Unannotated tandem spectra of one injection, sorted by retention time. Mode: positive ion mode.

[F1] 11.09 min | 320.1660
128.953 | 10000
182.081 | 4788
154.086 | 2805
91.054 | 2020
141.078 | 1293
320.170 | 1290
235.075 | 1212
302.211 | 464
70.971 | 418
228.232 | 403
101.041 | 381
109.065 | 365
234.918 | 362
137.060 | 360
253.301 | 347
94.907 | 342
167.067 | 334
317.905 | 311
311.276 | 307

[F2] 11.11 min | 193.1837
134.081 | 10000
146.091 | 9348
165.096 | 6541
133.975 | 4433
115.964 | 4342
135.067 | 4095
175.108 | 2802
83.060 | 2732
149.102 | 2619
147.094 | 2376
74.079 | 2292
117.092 | 1747
156.991 | 1740
157.098 | 1670
72.081 | 1629
148.087 | 1595
102.073 | 1566
168.008 | 1470
144.102 | 1458
88.058 | 1432
107.085 | 1432
88.076 | 1430
147.117 | 1359
135.080 | 1344
151.112 | 1331
175.148 | 1322
118.096 | 1292
165.113 | 1263

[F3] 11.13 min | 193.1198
146.091 | 10000
134.081 | 7480
193.119 | 6313
165.096 | 6274
135.067 | 3633
147.094 | 3025
149.102 | 2566
175.108 | 2444
117.092 | 1987
115.964 | 1398
146.110 | 1278
157.098 | 1245
133.975 | 1176
74.079 | 1151
106.068 | 1121
83.060 | 1066
118.088 | 945
102.073 | 923
118.096 | 881
72.081 | 770
168.008 | 750
88.058 | 723
156.990 | 679
147.117 | 648
101.061 | 633
116.071 | 622
175.112 | 618
135.080 | 617

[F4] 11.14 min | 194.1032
147.094 | 10000
118.096 | 2142
194.103 | 1106

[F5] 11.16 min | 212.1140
106.999 | 10000
154.086 | 3242
184.079 | 2615
132.075 | 2610
128.050 | 1759
166.068 | 1759
88.058 | 1687
150.032 | 928
203.035 | 837
145.078 | 796
106.068 | 650
62.051 | 640
149.110 | 606
108.081 | 586
126.091 | 544
135.067 | 504
132.083 | 469
102.101 | 434
91.054 | 428
105.101 | 415
147.094 | 397
103.085 | 370
121.095 | 313
120.111 | 305
115.088 | 301

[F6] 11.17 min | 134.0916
87.074 | 10000
87.054 | 6870
88.058 | 3350
86.096 | 1727
59.060 | 326

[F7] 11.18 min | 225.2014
74.078 | 10000
121.087 | 3694
164.093 | 2551
76.094 | 2383
207.162 | 1941
84.081 | 1824
180.102 | 1649
104.071 | 1519
119.072 | 1215
92.089 | 1212
118.068 | 1205
86.060 | 1105
208.146 | 1001
62.982 | 902
163.035 | 881
208.110 | 869
163.075 | 849
73.075 | 820
122.081 | 789
117.084 | 751
120.084 | 672
207.045 | 670
89.097 | 660
162.113 | 627
190.135 | 626
207.113 | 600
135.066 | 593
207.084 | 553

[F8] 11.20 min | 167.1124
93.065 | 10000
61.075 | 8818
167.112 | 4526
105.065 | 4458
121.087 | 4250
77.070 | 2927
106.068 | 2822
88.058 | 2424
139.098 | 2083
120.103 | 1812
76.067 | 1783
59.060 | 1729
122.071 | 1560
120.084 | 1484
74.079 | 1458
123.075 | 1420
58.056 | 1257
103.077 | 1128
107.085 | 971
118.088 | 873
149.071 | 866
135.067 | 855
81.045 | 848
144.032 | 822
124.079 | 767
121.076 | 708
121.101 | 694
76.030 | 681

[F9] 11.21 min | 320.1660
182.081 | 10000
154.086 | 5654
320.161 | 1560
109.065 | 1214
126.091 | 905
137.060 | 818
205.052 | 803
91.113 | 779
183.084 | 616
96.995 | 602
230.092 | 546
91.054 | 495
302.078 | 439
141.078 | 412
81.070 | 401
302.089 | 390
74.078 | 380
83.085 | 347

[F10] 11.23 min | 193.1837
119.072 | 10000
74.078 | 7632
118.088 | 4648
134.081 | 1638
165.096 | 1068
146.091 | 904
120.103 | 734
102.073 | 718
175.108 | 651
117.038 | 594
147.094 | 428
157.098 | 419
164.120 | 407

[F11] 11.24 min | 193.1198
119.072 | 10000
74.078 | 7368
118.088 | 4758
193.118 | 2043
134.081 | 1783
146.091 | 942
165.096 | 936
102.073 | 739
117.038 | 704
120.103 | 704
175.108 | 529
133.975 | 356
164.120 | 349
115.964 | 345
147.094 | 327
157.098 | 317

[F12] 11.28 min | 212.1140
106.999 | 10000
132.075 | 7451
88.058 | 5132
154.086 | 4165
203.035 | 2793
145.078 | 2642
184.079 | 1948
128.050 | 1893
166.068 | 1313
108.081 | 1234
91.054 | 1133
126.091 | 959
167.120 | 923
150.032 | 746
150.086 | 681
194.117 | 655
194.081 | 632
62.982 | 632
122.071 | 527
184.097 | 508
107.950 | 499
130.123 | 497
194.049 | 491
156.026 | 472
153.138 | 452
124.087 | 450
166.086 | 432
115.088 | 396

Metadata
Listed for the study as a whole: Mus musculus, Saccharomyces cerevisiae
Mass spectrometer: Q Exactive Plus
Study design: Raw LC-MS data supporting a metabolite annotation tool (NetID) applied to yeast and mouse liver, including isotope labeling experiments.
Preparation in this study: Q Exactive Plus LC-MS, positive mode full-scan MS1.
Sample: method: positive mode
Dataset: Raw data files for NetID manuscript
